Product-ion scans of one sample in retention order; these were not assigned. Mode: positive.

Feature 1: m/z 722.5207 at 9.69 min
     Mass    I(rel)
===================
  283.261      1.00
  720.630      0.40
  284.264      0.19
  173.151      0.16
  714.036      0.12
  115.110      0.11
  175.129      0.09
  719.610      0.08
  715.033      0.08
  117.091      0.07
  720.209      0.07
  719.998      0.06
  233.174      0.06
  714.544      0.06
  380.946      0.05
  444.346      0.05
  397.394      0.05
  719.536      0.05

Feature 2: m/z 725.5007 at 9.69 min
     Mass    I(rel)
===================
  722.549      1.00
  723.054      0.85
  723.556      0.39
  117.089      0.16
  714.031      0.12
  115.109      0.11
  283.263      0.11
  284.264      0.11
  173.153      0.09
  715.045      0.08
  722.636      0.08
  721.638      0.08
  714.531      0.07
  231.195      0.06
  381.101      0.06
  722.940      0.05
  686.430      0.05
  465.342      0.04

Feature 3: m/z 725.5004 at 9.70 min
     Mass    I(rel)
===================
  722.551      1.00
  723.052      0.91
  723.559      0.61
  173.151      0.20
  714.543      0.11
  284.263      0.09
  721.636      0.08
  117.090      0.08
  722.642      0.07
  115.110      0.07
  231.198      0.06
  233.170      0.06
  721.529      0.05
  337.103      0.04
  714.023      0.04
  309.227      0.04
  289.236      0.04
  715.041      0.04

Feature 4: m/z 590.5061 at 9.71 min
     Mass    I(rel)
===================
  255.230      1.00
  283.261      0.88
  284.266      0.29
  227.199      0.23
  296.264      0.22
  256.235      0.19
  337.105      0.16
  571.513      0.15
  573.503      0.14
  199.164      0.13
  365.138      0.13
  574.509      0.11
  155.111      0.10
  311.297      0.10
  575.519      0.10
  335.876      0.09
  405.316      0.09
  133.083      0.08

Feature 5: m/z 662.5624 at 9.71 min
     Mass    I(rel)
===================
  283.260      1.00
  255.229      0.38
  284.262      0.28
  269.245      0.24
  227.200      0.22
  309.273      0.13
  660.575      0.12
  310.278      0.12
  311.288      0.12
  659.605      0.11
  285.269      0.11
   99.044      0.10
  660.607      0.08
  121.101      0.08
  620.463      0.08
  365.134      0.08
  324.891      0.07
  646.568      0.07

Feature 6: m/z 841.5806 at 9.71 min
     Mass    I(rel)
===================
  838.636      1.00
  839.136      0.89
  839.642      0.39
  115.111      0.19
  173.153      0.15
  117.089      0.14
  231.195      0.13
  337.101      0.10
  227.198      0.08
  838.955      0.07
  838.738      0.06
  116.115      0.06
  174.153      0.06
  837.713      0.06
  185.134      0.06
  233.170      0.05
  365.131      0.05
  616.496      0.05

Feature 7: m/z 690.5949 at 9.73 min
     Mass    I(rel)
===================
  255.231      1.00
  283.263      0.44
  256.234      0.26
  269.247      0.21
  309.280      0.16
  227.197      0.16
  311.294      0.13
  687.512      0.11
  688.514      0.11
  212.179      0.10
  310.284      0.09
  351.176      0.08
  263.295      0.08
  115.078      0.07
  173.151      0.07
  231.191      0.07
  307.242      0.07
  366.140      0.07

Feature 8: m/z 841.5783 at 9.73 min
     Mass    I(rel)
===================
  839.138      1.00
  839.644      0.66
  838.634      0.58
  173.153      0.25
  115.109      0.12
  175.128      0.10
  227.201      0.10
  231.194      0.09
  117.088      0.09
  269.249      0.06
  365.134      0.06
  839.912      0.06
  232.200      0.06
  241.210      0.06
  487.317      0.06
  291.216      0.06
  233.174      0.05
  115.073      0.05

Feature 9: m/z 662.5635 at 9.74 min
     Mass    I(rel)
===================
  283.261      1.00
  227.198      0.40
  255.229      0.34
  284.266      0.14
  269.241      0.14
  281.243      0.12
  256.233      0.10
  660.590      0.09
  645.565      0.08
  231.193      0.07
  658.585      0.07
  228.204      0.06
  229.212      0.06
  282.258      0.05
  301.271      0.05
  311.294      0.05
  270.249      0.05
  659.585      0.05

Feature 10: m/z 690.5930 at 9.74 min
     Mass    I(rel)
===================
  255.230      1.00
  283.262      0.40
  309.280      0.36
  687.512      0.26
  173.150      0.23
  310.284      0.22
  256.231      0.20
  269.243      0.20
  284.266      0.18
  311.289      0.14
  133.082      0.13
  688.525      0.11
  673.611      0.11
  686.029      0.09
  235.159      0.08
  121.101      0.07
  253.209      0.07
  386.308      0.07

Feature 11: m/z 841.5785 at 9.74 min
     Mass    I(rel)
===================
  839.137      1.00
  838.636      0.87
  839.637      0.48
  173.152      0.25
  117.089      0.13
  175.133      0.09
  233.171      0.09
  227.199      0.09
  115.111      0.09
  174.159      0.07
  157.122      0.05
  115.076      0.05
  481.398      0.04
  837.709      0.04
  231.195      0.04
  337.101      0.04
  830.609      0.04
  289.231      0.03

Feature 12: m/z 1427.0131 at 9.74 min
     Mass    I(rel)
===================
  173.151      1.00
  115.112      0.70
  157.117      0.62
  240.133      0.46
  133.082      0.43
  231.200      0.38
  117.090      0.37
  261.099      0.35
 1126.964      0.35
  174.154      0.33
  226.975      0.33
  437.180      0.33
  544.865      0.32
  563.808      0.32
 1111.142      0.32
  484.251      0.30
  660.479      0.30
  763.614      0.30

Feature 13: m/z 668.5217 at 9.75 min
     Mass    I(rel)
===================
  665.542      1.00
  121.101      0.69
  666.565      0.60
  325.198      0.51
  366.134      0.51
  145.123      0.37
   93.068      0.36
  160.949      0.36
  247.174      0.36
   99.044      0.34
  352.387      0.34
   95.049      0.33
  326.201      0.33
  357.782      0.31
  614.624      0.30
  253.212      0.29
  293.123      0.29
  309.279      0.29

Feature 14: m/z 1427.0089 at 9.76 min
     Mass    I(rel)
===================
  173.151      1.00
  115.111      0.75
  117.090      0.57
  123.083      0.32
  750.594      0.31
  841.747      0.31
  159.138      0.29
  234.172      0.29
  375.213      0.29
  605.470      0.29
  701.582      0.29
  813.701      0.29
  118.090      0.28
  366.138      0.28
 1357.692      0.28
  174.152      0.27
  272.176      0.27
  337.109      0.27

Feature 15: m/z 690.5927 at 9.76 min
     Mass    I(rel)
===================
  255.229      1.00
  309.276      0.40
  283.259      0.40
  256.233      0.28
  687.519      0.22
  269.244      0.17
  688.522      0.12
  284.265      0.11
  688.021      0.11
  310.278      0.10
  297.278      0.07
  687.599      0.06
  645.947      0.06
  135.119      0.06
   85.103      0.06
  177.110      0.06
  405.802      0.06
  173.156      0.06

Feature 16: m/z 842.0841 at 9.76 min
     Mass    I(rel)
===================
  838.636      1.00
  839.639      0.75
  839.138      0.75
  840.143      0.37
  173.151      0.24
  117.090      0.15
  174.156      0.13
  115.110      0.12
  227.200      0.11
  291.210      0.08
  231.193      0.07
  255.230      0.06
  313.194      0.05
  176.135      0.05
  429.284      0.05
  839.532      0.05
  233.173      0.05
  234.175      0.04

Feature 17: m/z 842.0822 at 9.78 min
     Mass    I(rel)
===================
  839.136      1.00
  838.637      0.93
  839.642      0.68
  840.135      0.24
  173.154      0.20
  115.111      0.20
  117.091      0.12
  231.192      0.08
  227.197      0.07
  175.131      0.06
  269.717      0.06
  561.402      0.06
  365.137      0.06
  174.156      0.05
  429.295      0.05
  840.424      0.05
  233.172      0.04
  255.233      0.04

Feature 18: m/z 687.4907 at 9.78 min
     Mass    I(rel)
===================
  255.231      1.00
  309.276      0.60
  283.261      0.21
  256.234      0.15
  684.570      0.10
  261.114      0.08
  685.429      0.08
  269.248      0.08
  310.283      0.07
  311.282      0.06
  684.622      0.06
  685.625      0.06
  196.971      0.06
  300.285      0.06
  666.615      0.06
  599.463      0.05
  523.469      0.05
  139.110      0.05

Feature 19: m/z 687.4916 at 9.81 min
     Mass    I(rel)
===================
  309.278      1.00
  255.230      0.92
  283.259      0.65
  310.281      0.22
  685.510      0.20
  685.643      0.16
  295.261      0.15
  311.286      0.12
  273.251      0.12
  684.621      0.12
  685.710      0.12
  133.081      0.11
  297.276      0.11
  256.233      0.11
  365.129      0.11
  337.096      0.10
  337.310      0.09
  300.297      0.08

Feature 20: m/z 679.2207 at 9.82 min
     Mass    I(rel)
===================
  365.135      1.00
  337.103      0.51
  366.136      0.20
  283.261      0.18
  338.105      0.14
  676.604      0.13
  677.597      0.12
  284.262      0.10
  677.577      0.05
  339.113      0.05
  659.579      0.04
  367.135      0.04
  379.243      0.04
  282.248      0.04
  361.233      0.04
  362.241      0.04
  112.084      0.04
  447.903      0.04

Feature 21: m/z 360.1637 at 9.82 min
     Mass    I(rel)
===================
  163.074      1.00
  105.032      0.45
  164.077      0.23
  321.096      0.03
  226.951      0.03
  203.041      0.02
  106.036      0.02
  107.035      0.02
  132.988      0.02

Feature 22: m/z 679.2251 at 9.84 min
     Mass    I(rel)
===================
  365.133      1.00
  337.102      0.59
  338.105      0.29
  366.136      0.23
  283.260      0.10
  676.603      0.10
  367.132      0.09
  677.558      0.07
  677.608      0.07
  233.176      0.06
  270.973      0.05
  269.722      0.04
  330.231      0.04
  399.323      0.03
  659.603      0.03
  117.092      0.03
  327.761      0.03
  185.131      0.03

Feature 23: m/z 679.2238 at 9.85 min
     Mass    I(rel)
===================
  365.134      1.00
  337.101      0.48
  366.136      0.30
  283.260      0.12
  338.107      0.11
  677.571      0.11
  367.138      0.09
  676.604      0.08
  173.150      0.07
  337.166      0.05
  284.263      0.04
  203.072      0.04
  101.024      0.04
  221.080      0.04
  105.069      0.04
  287.159      0.04
  413.895      0.04
  123.939      0.03

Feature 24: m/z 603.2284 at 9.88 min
     Mass    I(rel)
===================
  365.134      1.00
  366.135      0.27
  255.229      0.20
  261.108      0.18
  283.260      0.13
  599.765      0.12
  539.910      0.09
  174.939      0.09
  189.109      0.07
  598.459      0.07
  145.068      0.07
  214.153      0.07
  533.409      0.07
  556.799      0.07
  600.544      0.07
  127.078      0.07
  367.143      0.07
  301.722      0.06

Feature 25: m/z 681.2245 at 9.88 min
     Mass    I(rel)
===================
  365.134      1.00
  337.103      0.59
  366.135      0.31
  338.109      0.18
  367.142      0.13
  678.584      0.07
  283.259      0.05
  294.196      0.04
  677.565      0.04
  677.613      0.04
  369.164      0.04
  267.154      0.04
  339.108      0.04
  381.105      0.04
  679.577      0.03
  261.115      0.03
  328.258      0.03
  415.826      0.03

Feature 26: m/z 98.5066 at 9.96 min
     Mass    I(rel)
===================
   90.005      1.00

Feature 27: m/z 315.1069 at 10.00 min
     Mass    I(rel)
===================
  149.058      1.00
  105.032      0.38
  177.090      0.25
  178.092      0.10
  150.061      0.09
  280.916      0.08
  248.900      0.07
  143.859      0.07
  276.870      0.07
  223.131      0.07
  274.852      0.07
  203.892      0.06
  212.921      0.06
  230.896      0.06
  297.020      0.06
  229.075      0.06
  245.944      0.06
  312.730      0.06

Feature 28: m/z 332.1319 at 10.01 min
     Mass    I(rel)
===================
  149.058      1.00
  105.032      0.19
  150.063      0.16
  266.882      0.03
  127.074      0.03
  265.056      0.03
  282.886      0.03
  237.037      0.03
  284.843      0.03
  293.048      0.03
   95.113      0.03
  151.067      0.03
  262.969      0.03
  277.211      0.03
  228.906      0.02
  252.972      0.02
  254.860      0.02
  256.883      0.02

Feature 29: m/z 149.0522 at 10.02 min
     Mass    I(rel)
===================
  149.052      1.00
  105.027      0.49
  118.014      0.09
  128.944      0.09
  112.953      0.08
  116.962      0.08
  107.073      0.07
  131.921      0.07
  106.031      0.07
  133.003      0.07
  134.102      0.07
  131.964      0.06
  105.058      0.06
  118.964      0.06
  130.958      0.06
  131.075      0.06
  120.072      0.06
  123.955      0.06

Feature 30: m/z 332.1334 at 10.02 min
     Mass    I(rel)
===================
  149.052      1.00
  105.028      0.33
  150.055      0.13
  291.846      0.06
  295.173      0.04
  256.906      0.04
  303.878      0.04
  282.866      0.03
  107.083      0.03
  253.860      0.03
  313.199      0.03
  237.208      0.03
  188.002      0.03
  309.861      0.03
  289.057      0.03
  197.013      0.03
  233.855      0.03
  304.835      0.03

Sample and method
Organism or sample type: Homo sapiens
Instrument: maXis
Preparation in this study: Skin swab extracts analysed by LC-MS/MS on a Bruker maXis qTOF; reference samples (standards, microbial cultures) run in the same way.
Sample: material: skin swab
Title: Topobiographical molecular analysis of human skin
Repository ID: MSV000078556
